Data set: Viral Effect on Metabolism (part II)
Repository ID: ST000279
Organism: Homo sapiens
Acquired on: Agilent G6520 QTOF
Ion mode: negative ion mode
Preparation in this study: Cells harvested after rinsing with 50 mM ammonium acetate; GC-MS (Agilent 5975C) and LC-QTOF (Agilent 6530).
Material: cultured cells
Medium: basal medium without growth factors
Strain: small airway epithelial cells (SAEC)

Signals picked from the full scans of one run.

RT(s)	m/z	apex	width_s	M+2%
449	327.014	1.9e3	5	-
449	304.168	1.4e3	7	-
450	307.014	2.1e3	10	-
450	407.277	1.5e3	36	-
451	265.029	1.7e3	27	-
451	287.045	1.4e3	22	-
451	365.251	1.3e3	7	-
452	334.145	2.3e3	122	-
452	248.054	2.2e3	7	-
452	285.260	1.4e3	10	-
452	295.175	1.4e3	7	-
452	244.990	1.3e3	13	-
453	341.027	1.9e3	52	-
453	475.294	1.3e3	22	-
453	250.037	1.3e3	11	-
453	352.856	1.2e3	54	-
454	377.187	1.4e3	6	-
455	196.995	1.7e3	4	-
455	344.997	1.6e3	21	-
455	390.246	1.2e3	28	-
456	365.257	1.7e3	18	-
456	339.194	1.2e3	9	-
457	369.105	1.4e3	10	-
457	165.025	1.4e3	12	-
457	250.033	1.2e3	24	-
458	269.248	2.2e3	20	-
458	165.023	1.5e3	31	-
458	267.031	1.3e3	60	-
459	366.108	1.3e3	7	-
461	272.086	1.2e3	22	-
462	254.075	1.7e3	98	-
463	312.988	1.6e3	67	-
464	228.161	2.3e3	17	-
464	258.921	1.2e3	24	-
465	337.234	2.3e3	250	-
465	248.053	2.2e3	17	-
465	307.021	1.6e3	8	-
465	459.301	1.2e3	8	-
466	461.290	1.9e3	85	-
466	434.278	1.2e3	7	-
467	443.086	1.4e3	20	-
469	210.918	1.8e3	37	-
469	195.047	1.4e3	15	-
469	391.232	1.2e3	28	-
470	234.049	1.8e3	105	-
470	434.284	1.5e3	12	-
470	377.191	1.4e3	15	-
471	275.219	1.4e3	52	-
471	235.001	1.3e3	14	-
472	269.043	1.3e3	5	-
472	369.100	1.3e3	8	-
472	489.296	1.3e3	16	-
472	295.178	1.2e3	7	-
473	594.961	1.5e3	13	-
473	365.250	1.4e3	15	-
473	250.038	1.2e3	10	-
474	474.276	1.2e3	18	-
475	248.050	2.2e3	14	-
475	423.102	1.4e3	8	-
476	444.973	1.8e3	202	-
476	339.191	1.3e3	13	-
478	254.076	1.6e3	87	-
478	409.204	1.3e3	8	-
479	212.075	1.3e3	11	-
480	210.917	1.4e3	34	-
480	244.986	1.2e3	33	-
480	275.221	1.2e3	6	-
481	286.048	2.2e3	133	-
481	463.283	1.6e3	65	-
481	254.021	1.6e3	14	-
481	277.051	1.5e3	9	-
481	462.278	1.4e3	12	-
482	459.307	1.7e3	11	-
482	582.363	1.3e3	18	-
482	404.232	1.2e3	49	-
483	366.107	1.3e3	27	-
483	502.248	1.2e3	13	-
484	250.037	1.4e3	8	-
484	287.045	1.3e3	16	-
485	316.060	1.6e3	10	-
485	295.178	1.3e3	11	-
485	157.031	1.2e3	145	-
485	635.370	1.2e3	8	-
486	279.132	1.3e3	13	-
487	489.294	1.4e3	13	-
487	417.256	1.2e3	4	-
487	391.088	1.2e3	20	-
488	272.087	1.2e3	27	-
489	214.146	1.7e3	14	-
489	361.191	1.4e3	56	-
489	423.095	1.3e3	10	-
489	443.085	1.3e3	14	-
490	312.989	1.5e3	31	-
490	459.301	1.4e3	7	-
490	353.130	1.2e3	11	-
491	265.032	1.7e3	14	-
491	183.009	1.4e3	28	-
492	254.022	1.7e3	94	-
494	344.994	1.5e3	49	-
494	250.033	1.2e3	15	-
495	463.292	1.4e3	12	-
495	756.456	1.3e3	117	-
495	317.094	1.2e3	48	-
496	494.969	1.6e3	226	-
496	487.278	1.4e3	16	-
497	377.192	1.5e3	6	-
497	383.125	1.4e3	5	-
497	419.235	1.2e3	22	-
498	327.019	1.9e3	18	-
499	352.090	1.5e3	37	-
499	347.088	1.4e3	69	-
499	391.235	1.3e3	8	-
499	369.101	1.3e3	37	-
499	275.053	1.2e3	15	-
500	289.074	1.8e3	22	-
500	390.243	1.4e3	16	-
500	428.262	1.2e3	22	-
501	394.975	2.2e3	216	-
501	473.278	1.5e3	15	-
501	178.046	1.2e3	44	-
501	494.295	1.2e3	7	-
502	265.027	1.6e3	17	-
503	289.119	1.5e3	65	-
503	269.045	1.4e3	29	-
503	287.043	1.3e3	12	-
504	285.263	1.4e3	20	-
504	234.999	1.3e3	13	-
504	504.244	1.2e3	8	-
505	183.014	1.4e3	20	-
505	165.026	1.4e3	12	-
505	502.256	1.3e3	16	-
505	455.124	1.2e3	48	-
506	361.192	1.7e3	44	-
506	183.021	1.3e3	7	-
506	352.093	1.3e3	30	-
507	261.126	2.1e3	110	-
507	449.283	1.4e3	48	-
507	415.156	1.2e3	17	-
508	312.988	1.6e3	115	-
508	315.251	1.5e3	10	-
508	430.246	1.2e3	39	-
508	210.072	1.2e3	7	-
509	435.272	1.5e3	16	-
509	383.119	1.5e3	10	-
510	210.920	1.6e3	45	-
510	539.313	1.3e3	35	-
511	174.957	2.1e3	10	-
511	390.249	1.4e3	31	-
512	351.224	1.2e3	11	-
513	165.022	1.5e3	61	-
513	365.256	1.4e3	12	-
513	275.047	1.3e3	10	-
513	420.236	1.2e3	9	-
514	388.138	1.9e3	9	-
514	347.091	1.4e3	9	-
515	383.123	1.5e3	33	-
515	372.114	1.5e3	15	-
515	250.033	1.3e3	14	-
515	257.238	1.3e3	99	-
516	423.099	1.3e3	33	-
516	295.183	1.2e3	9	-
517	459.309	1.8e3	37	-
517	489.287	1.5e3	6	-
517	443.089	1.4e3	25	-
517	391.242	1.3e3	8	-
517	287.048	1.3e3	22	-
518	365.248	1.5e3	15	-
518	441.112	1.3e3	18	-
518	431.173	1.3e3	25	-
518	415.257	1.2e3	41	-
518	470.259	1.2e3	9	-
519	185.154	1.3e3	104	-
520	369.102	1.5e3	24	-
520	361.186	1.4e3	14	-
520	138.941	1.4e3	154	-
520	244.986	1.3e3	21	-
520	417.263	1.3e3	8	-
521	347.084	1.3e3	10	-
522	265.031	1.5e3	12	-
522	295.180	1.5e3	36	-
522	269.043	1.4e3	26	-
523	564.338	1.2e3	77	-
523	250.978	1.2e3	16	-
524	318.148	2.3e3	446	-
524	304.171	1.5e3	69	-
525	276.050	2.0e3	116	-
525	446.265	1.2e3	11	-
526	459.302	1.6e3	11	-
526	463.274	1.5e3	10	-
526	339.192	1.4e3	14	-
526	277.055	1.4e3	12	-
526	347.089	1.4e3	5	-
526	315.252	1.4e3	25	-
527	307.018	2.1e3	47	-
527	316.064	1.6e3	172	-
527	272.087	1.2e3	35	-
527	488.271	1.2e3	20	-
528	235.001	1.7e3	28	-
528	258.922	1.3e3	59	-
528	119.137	1.2e3	39	-
